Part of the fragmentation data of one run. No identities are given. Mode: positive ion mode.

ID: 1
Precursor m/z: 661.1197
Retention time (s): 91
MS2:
162.054 : 184
202.019 : 125
208.066 : 359
210.043 : 128
220.033 : 183
238.042 : 108
252.022 : 109
256.053 : 114
264.020 : 311
273.027 : 228
282.030 : 523
453.058 : 1000
454.067 : 209
471.075 : 233

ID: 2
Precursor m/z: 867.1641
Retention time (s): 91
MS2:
220.034 : 65
246.010 : 87
264.020 : 146
282.031 : 471
300.040 : 73
453.064 : 1000
454.064 : 252
455.071 : 68
456.080 : 64
459.053 : 57
471.069 : 436
472.064 : 60
660.110 : 300
661.117 : 130

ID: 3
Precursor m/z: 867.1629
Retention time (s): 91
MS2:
238.034 : 104
246.009 : 130
264.018 : 162
282.030 : 424
283.036 : 76
453.059 : 1000
454.062 : 248
455.069 : 87
471.068 : 554
472.063 : 118
472.090 : 114
660.114 : 571
661.113 : 215
662.114 : 75

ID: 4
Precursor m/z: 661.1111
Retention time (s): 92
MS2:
162.056 : 88
190.015 : 73
202.017 : 111
208.059 : 199
210.042 : 117
220.030 : 132
238.043 : 181
246.005 : 95
264.020 : 238
282.028 : 542
300.047 : 119
453.060 : 1000
454.066 : 272
471.074 : 437

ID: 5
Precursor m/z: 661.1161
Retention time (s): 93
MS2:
162.050 : 96
174.024 : 139
238.048 : 120
246.005 : 94
256.049 : 253
264.019 : 181
273.025 : 232
282.029 : 465
300.039 : 209
401.190 : 85
453.062 : 1000
454.060 : 293
471.071 : 352
622.042 : 94

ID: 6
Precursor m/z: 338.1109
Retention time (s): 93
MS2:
97.102 : 121
107.048 : 165
162.056 : 91
170.166 : 111
206.055 : 84
206.122 : 1000
282.029 : 229
285.684 : 77
311.245 : 88
313.215 : 94
324.042 : 94
335.843 : 81
336.230 : 832
338.110 : 515

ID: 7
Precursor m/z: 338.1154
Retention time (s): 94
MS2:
107.053 : 146
115.977 : 121
121.026 : 146
171.153 : 141
206.117 : 919
207.122 : 333
230.974 : 131
264.025 : 192
267.100 : 126
282.039 : 157
300.028 : 217
319.174 : 151
336.188 : 136
336.236 : 1000

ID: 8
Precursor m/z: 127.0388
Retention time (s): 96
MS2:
81.071 : 82
84.960 : 526
114.974 : 96
120.968 : 71
127.039 : 1000

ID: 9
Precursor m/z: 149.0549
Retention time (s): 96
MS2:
81.069 : 424
88.981 : 559
89.070 : 424
102.010 : 407
104.006 : 424
105.033 : 1000
107.000 : 847
114.029 : 457
116.004 : 508
122.004 : 542
122.017 : 728
132.002 : 881
138.016 : 491

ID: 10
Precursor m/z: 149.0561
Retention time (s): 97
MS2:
78.997 : 84
98.998 : 79
105.035 : 148
106.039 : 53
131.090 : 81
132.001 : 86
149.060 : 1000

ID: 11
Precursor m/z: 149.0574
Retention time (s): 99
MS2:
89.940 : 404
104.009 : 574
105.032 : 723
117.018 : 681
120.964 : 574
121.029 : 532
126.998 : 1000
130.004 : 596
138.031 : 404

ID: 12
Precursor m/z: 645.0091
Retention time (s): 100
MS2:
269.007 : 500
280.009 : 785
397.353 : 1000
401.855 : 446
406.815 : 500
428.961 : 482
440.938 : 375
499.286 : 554
537.873 : 393
542.488 : 446
547.924 : 411
571.799 : 393
587.821 : 536
588.758 : 429

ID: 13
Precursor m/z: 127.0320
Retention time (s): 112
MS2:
84.960 : 1000
102.971 : 525

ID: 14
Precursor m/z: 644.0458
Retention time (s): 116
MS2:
189.045 : 500
212.988 : 562
297.960 : 604
302.136 : 562
337.097 : 604
388.872 : 521
411.907 : 1000
413.218 : 708
460.854 : 916
476.918 : 583
504.061 : 791
527.007 : 521
528.165 : 562
565.101 : 750

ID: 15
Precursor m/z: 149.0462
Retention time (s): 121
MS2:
95.048 : 551
105.004 : 347
105.037 : 653
130.006 : 1000
132.005 : 633
133.027 : 347
139.016 : 551

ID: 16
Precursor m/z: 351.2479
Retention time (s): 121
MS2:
87.060 : 76
114.094 : 86
121.065 : 135
149.060 : 79
174.917 : 86
202.172 : 79
206.118 : 1000
207.126 : 99
223.850 : 86
245.936 : 99
256.967 : 89
272.130 : 95
293.143 : 99
351.249 : 480

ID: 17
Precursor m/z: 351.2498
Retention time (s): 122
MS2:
100.075 : 29
128.109 : 64
128.915 : 34
185.172 : 36
187.000 : 40
202.192 : 42
205.134 : 47
206.072 : 28
206.119 : 1000
207.119 : 159
220.135 : 33
261.117 : 35
333.218 : 36
351.249 : 501

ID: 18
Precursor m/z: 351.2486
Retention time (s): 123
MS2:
107.048 : 95
128.107 : 154
185.165 : 97
206.117 : 1000
207.121 : 149
229.919 : 40
247.929 : 41
251.927 : 44
256.899 : 38
285.174 : 36
307.150 : 36
332.235 : 102
333.218 : 55
351.254 : 354

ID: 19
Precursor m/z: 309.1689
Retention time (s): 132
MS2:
84.081 : 140
87.093 : 105
128.101 : 79
183.001 : 86
203.032 : 136
204.028 : 102
222.030 : 86
262.041 : 95
266.038 : 165
271.042 : 111
272.998 : 89
298.709 : 127
307.137 : 108
309.169 : 1000

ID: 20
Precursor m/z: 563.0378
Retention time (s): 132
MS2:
179.086 : 49
190.060 : 49
218.075 : 51
292.971 : 91
293.016 : 1000
294.011 : 66
294.063 : 60
295.014 : 124
295.122 : 74
311.034 : 103
313.024 : 63
351.203 : 52
416.121 : 71
441.482 : 64

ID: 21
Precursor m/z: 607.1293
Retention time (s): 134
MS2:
213.124 : 100
256.962 : 80
315.983 : 83
337.104 : 1000
337.171 : 89
338.116 : 274
363.014 : 136
373.011 : 71
461.553 : 83
485.249 : 89
491.707 : 86
518.342 : 97
519.449 : 83
567.609 : 89

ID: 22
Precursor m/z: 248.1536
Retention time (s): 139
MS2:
107.048 : 102
112.112 : 182
119.049 : 93
120.055 : 65
129.140 : 122
155.118 : 221
210.072 : 92
212.178 : 66
225.091 : 1000
226.096 : 195
227.150 : 174
229.204 : 380
240.137 : 98
248.153 : 800

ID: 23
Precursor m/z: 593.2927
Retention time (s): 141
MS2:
157.098 : 193
183.113 : 168
200.138 : 171
211.107 : 122
218.106 : 109
228.139 : 296
279.137 : 1000
280.129 : 112
311.995 : 128
338.958 : 112
366.175 : 262
368.180 : 146
493.153 : 159
593.288 : 361

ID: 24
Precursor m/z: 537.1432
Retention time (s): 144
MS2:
187.005 : 202
205.016 : 288
206.021 : 160
223.028 : 520
224.031 : 66
241.040 : 1000
242.047 : 174
242.116 : 83
259.052 : 160
371.079 : 435
372.091 : 105
385.081 : 84
389.089 : 724
390.096 : 143

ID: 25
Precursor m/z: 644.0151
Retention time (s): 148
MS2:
279.030 : 109
332.053 : 104
386.058 : 72
404.108 : 86
412.242 : 72
416.151 : 89
440.162 : 86
446.411 : 86
477.984 : 86
524.113 : 89
594.391 : 84
606.289 : 81
640.998 : 156
644.012 : 1000

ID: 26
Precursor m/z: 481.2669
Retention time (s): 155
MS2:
208.117 : 128
219.023 : 90
296.278 : 118
323.970 : 100
329.134 : 106
337.108 : 209
372.029 : 115
378.859 : 100
411.937 : 118
419.185 : 87
424.940 : 84
443.541 : 90
459.275 : 84
481.262 : 1000

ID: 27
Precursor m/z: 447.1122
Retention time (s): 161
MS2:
131.017 : 85
136.080 : 83
170.024 : 85
193.021 : 98
195.242 : 85
211.030 : 133
229.041 : 402
264.947 : 83
311.068 : 94
315.130 : 126
329.069 : 1000
330.071 : 254
421.194 : 72
445.236 : 80

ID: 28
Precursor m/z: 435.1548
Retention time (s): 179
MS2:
85.025 : 85
156.068 : 90
177.014 : 158
200.108 : 107
200.144 : 102
267.179 : 110
286.073 : 96
294.019 : 96
305.086 : 110
309.000 : 99
341.078 : 93
367.219 : 90
413.502 : 90
435.157 : 1000

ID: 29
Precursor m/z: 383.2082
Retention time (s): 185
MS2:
89.058 : 46
161.067 : 36
171.082 : 44
183.086 : 33
185.095 : 39
186.103 : 46
200.122 : 77
249.032 : 42
258.121 : 170
259.131 : 978
260.133 : 252
341.202 : 33
381.203 : 38
383.208 : 1000

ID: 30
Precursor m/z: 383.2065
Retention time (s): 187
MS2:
147.124 : 28
168.077 : 31
182.085 : 28
183.091 : 41
184.090 : 47
186.103 : 127
187.109 : 41
197.110 : 57
200.122 : 28
258.124 : 67
259.131 : 818
260.137 : 123
310.167 : 30
383.207 : 1000

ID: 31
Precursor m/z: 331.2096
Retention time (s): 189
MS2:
86.095 : 64
105.035 : 84
109.057 : 79
149.060 : 653
169.082 : 59
170.996 : 53
215.128 : 51
294.237 : 59
302.968 : 51
310.036 : 68
314.138 : 55
320.732 : 62
329.196 : 177
331.208 : 1000

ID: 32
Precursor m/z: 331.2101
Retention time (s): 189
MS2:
105.031 : 38
149.062 : 340
169.871 : 37
192.001 : 43
204.068 : 51
243.062 : 42
268.190 : 37
289.120 : 43
298.127 : 50
302.068 : 45
311.093 : 38
315.093 : 39
329.191 : 49
331.209 : 1000

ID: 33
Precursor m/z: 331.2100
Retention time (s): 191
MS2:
101.064 : 34
133.102 : 23
149.061 : 306
209.099 : 28
257.152 : 32
284.739 : 22
288.101 : 23
289.070 : 35
290.973 : 23
313.176 : 23
314.127 : 25
325.849 : 27
329.193 : 128
331.209 : 1000

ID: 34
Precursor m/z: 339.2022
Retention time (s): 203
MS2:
124.075 : 22
125.089 : 23
131.087 : 21
133.102 : 21
165.091 : 22
256.974 : 31
259.142 : 22
277.177 : 31
277.217 : 24
320.183 : 24
329.092 : 22
337.106 : 1000
337.199 : 23
339.205 : 230

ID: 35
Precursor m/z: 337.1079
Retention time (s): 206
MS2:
84.044 : 18
86.096 : 20
125.085 : 22
155.976 : 26
163.041 : 26
170.065 : 20
252.054 : 18
287.949 : 18
306.037 : 24
330.188 : 18
330.703 : 23
331.207 : 22
333.898 : 18
337.104 : 1000

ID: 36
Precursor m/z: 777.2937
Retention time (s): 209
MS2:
196.960 : 92
199.804 : 92
420.691 : 92
439.034 : 92
463.188 : 1000
464.191 : 437
465.980 : 117
473.988 : 98
530.925 : 120
564.780 : 114
578.988 : 120
591.076 : 95
616.937 : 108
618.009 : 114

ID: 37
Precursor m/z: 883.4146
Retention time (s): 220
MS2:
137.059 : 116
201.056 : 140
263.074 : 104
267.180 : 138
291.074 : 121
315.136 : 261
323.092 : 1000
324.103 : 124
422.164 : 154
439.189 : 352
617.253 : 591
618.252 : 219
735.250 : 114
883.414 : 535

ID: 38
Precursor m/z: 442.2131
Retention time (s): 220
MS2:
120.079 : 138
122.032 : 125
137.060 : 574
167.065 : 111
176.063 : 111
250.152 : 210
256.067 : 128
267.172 : 1000
268.174 : 397
269.191 : 115
323.013 : 111
323.094 : 351
423.170 : 118
439.182 : 236

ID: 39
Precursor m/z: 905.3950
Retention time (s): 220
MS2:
159.117 : 48
328.843 : 54
331.091 : 67
400.972 : 54
597.227 : 89
639.242 : 54
679.261 : 49
691.790 : 61
709.508 : 58
718.058 : 56
725.661 : 53
747.860 : 51
901.329 : 77
905.402 : 1000

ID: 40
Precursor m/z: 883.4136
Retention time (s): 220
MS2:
185.836 : 125
201.058 : 175
256.058 : 181
323.099 : 1000
324.096 : 275
422.163 : 213
439.186 : 359
440.185 : 209
590.258 : 137
615.230 : 225
617.233 : 509
618.257 : 337
753.848 : 150
883.415 : 737

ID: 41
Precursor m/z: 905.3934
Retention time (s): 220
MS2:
137.099 : 93
254.872 : 90
293.122 : 96
343.080 : 90
462.985 : 107
466.259 : 93
561.113 : 99
607.924 : 134
611.242 : 102
620.969 : 110
688.206 : 110
755.293 : 96
770.657 : 102
905.393 : 1000

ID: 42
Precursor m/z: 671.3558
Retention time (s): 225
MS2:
166.091 : 109
258.125 : 212
343.170 : 112
363.175 : 85
422.176 : 85
423.159 : 90
423.205 : 338
424.212 : 287
453.986 : 114
536.203 : 90
540.783 : 88
547.287 : 92
609.332 : 85
671.355 : 1000

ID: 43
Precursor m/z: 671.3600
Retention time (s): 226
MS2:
86.102 : 71
164.064 : 81
258.128 : 65
343.161 : 90
344.161 : 59
347.160 : 73
350.174 : 56
386.062 : 76
406.182 : 59
423.205 : 377
424.215 : 225
515.164 : 57
548.287 : 67
671.354 : 1000

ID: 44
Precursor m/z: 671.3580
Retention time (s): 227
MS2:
199.116 : 74
258.123 : 103
259.127 : 78
260.023 : 73
343.163 : 107
350.180 : 89
364.202 : 85
406.179 : 98
423.208 : 474
424.213 : 167
425.213 : 98
547.285 : 303
548.280 : 91
671.354 : 1000

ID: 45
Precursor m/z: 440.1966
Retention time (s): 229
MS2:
125.084 : 78
145.029 : 411
149.061 : 113
177.053 : 1000
178.059 : 281
214.889 : 82
227.082 : 76
235.074 : 69
263.076 : 119
282.093 : 165
294.095 : 78
323.092 : 143
324.100 : 145
379.169 : 121

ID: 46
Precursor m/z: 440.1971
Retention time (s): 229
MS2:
145.030 : 211
146.033 : 85
177.056 : 1000
234.075 : 75
264.216 : 75
265.091 : 75
311.976 : 88
313.104 : 110
323.096 : 100
341.257 : 75
345.012 : 75
391.946 : 98
408.195 : 88
437.160 : 75

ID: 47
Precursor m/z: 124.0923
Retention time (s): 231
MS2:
106.061 : 44
112.042 : 80
114.021 : 77
124.089 : 1000

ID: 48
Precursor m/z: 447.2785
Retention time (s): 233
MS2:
116.070 : 978
127.057 : 711
135.072 : 644
144.060 : 711
161.136 : 778
199.144 : 822
208.038 : 711
217.100 : 711
261.035 : 689
273.209 : 778
350.127 : 911
399.156 : 689
401.118 : 778
428.312 : 1000

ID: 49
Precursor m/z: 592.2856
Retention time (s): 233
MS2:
164.072 : 28
180.106 : 47
181.108 : 32
211.126 : 48
212.130 : 27
343.166 : 1000
344.168 : 232
345.175 : 31
348.200 : 32
466.236 : 79
467.230 : 39
514.046 : 22
532.277 : 45
535.269 : 39

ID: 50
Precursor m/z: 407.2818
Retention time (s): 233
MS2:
110.108 : 526
112.087 : 895
124.075 : 456
185.134 : 509
199.054 : 438
223.090 : 579
232.137 : 509
255.181 : 562
309.223 : 456
353.248 : 807
357.021 : 456
371.262 : 1000
383.218 : 474
389.268 : 737

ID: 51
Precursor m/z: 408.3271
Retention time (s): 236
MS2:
95.059 : 58
112.085 : 102
113.071 : 47
163.083 : 67
255.206 : 69
259.023 : 58
318.962 : 50
323.112 : 51
343.265 : 44
347.154 : 63
377.067 : 44
391.251 : 48
406.682 : 57
408.324 : 1000

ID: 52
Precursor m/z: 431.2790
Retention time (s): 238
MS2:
99.040 : 50
161.135 : 119
191.024 : 50
273.225 : 69
283.247 : 52
411.169 : 72
411.274 : 62
414.339 : 1000
415.343 : 340
424.935 : 62
425.235 : 64
429.223 : 62
429.267 : 225
431.277 : 183

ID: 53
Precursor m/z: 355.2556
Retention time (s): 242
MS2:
107.086 : 142
119.087 : 168
121.103 : 193
131.086 : 201
147.118 : 173
159.116 : 190
161.130 : 115
166.083 : 92
190.965 : 87
241.175 : 92
303.063 : 98
312.973 : 103
317.105 : 103
355.260 : 1000

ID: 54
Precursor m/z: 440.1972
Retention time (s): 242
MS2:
117.034 : 131
131.082 : 131
137.063 : 114
177.055 : 1000
178.061 : 227
204.087 : 134
260.975 : 143
307.091 : 111
308.070 : 108
319.042 : 108
325.110 : 289
351.086 : 146
353.178 : 166
403.033 : 111

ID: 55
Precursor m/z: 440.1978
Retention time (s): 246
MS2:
117.035 : 155
137.058 : 125
145.029 : 145
146.035 : 84
177.055 : 1000
178.058 : 216
201.067 : 115
265.092 : 91
276.949 : 93
292.073 : 108
307.094 : 115
307.108 : 128
325.114 : 231
351.092 : 133

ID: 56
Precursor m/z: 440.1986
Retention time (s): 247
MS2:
115.089 : 123
117.034 : 152
145.031 : 138
177.055 : 1000
178.057 : 165
255.025 : 78
265.086 : 94
270.214 : 91
308.065 : 98
325.120 : 190
351.084 : 103
401.281 : 71
402.275 : 105
405.024 : 91

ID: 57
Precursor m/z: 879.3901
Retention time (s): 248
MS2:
177.055 : 1000
265.059 : 131
291.139 : 284
308.065 : 150
323.087 : 229
325.108 : 464
327.144 : 190
351.088 : 242
352.095 : 131
506.097 : 127
528.471 : 183
625.292 : 131
703.351 : 245
879.391 : 467

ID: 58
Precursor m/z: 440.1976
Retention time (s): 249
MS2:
124.074 : 61
145.029 : 137
171.124 : 40
177.009 : 40
177.057 : 1000
178.053 : 53
307.095 : 47
308.068 : 106
309.068 : 40
365.293 : 73
370.077 : 45
380.252 : 42
394.289 : 43
430.036 : 40

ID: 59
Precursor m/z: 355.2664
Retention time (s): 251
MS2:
105.070 : 102
129.066 : 88
133.030 : 99
147.121 : 108
147.948 : 94
163.149 : 96
171.118 : 149
220.090 : 85
235.173 : 94
275.205 : 111
277.056 : 129
326.177 : 88
336.128 : 85
355.270 : 1000

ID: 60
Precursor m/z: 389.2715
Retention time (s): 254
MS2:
171.116 : 118
183.119 : 121
193.122 : 104
209.132 : 138
211.150 : 129
227.143 : 99
245.155 : 178
297.185 : 146
335.235 : 459
353.250 : 1000
354.254 : 234
371.260 : 673
372.269 : 105
389.275 : 596

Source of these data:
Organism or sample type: Homo sapiens
MS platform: impact
Extract: ethanol-water (9:1)
Time: day 18
Clinical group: healthy
Method: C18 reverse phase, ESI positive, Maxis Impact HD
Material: feces
Project: Malawi Legume Study
Accession: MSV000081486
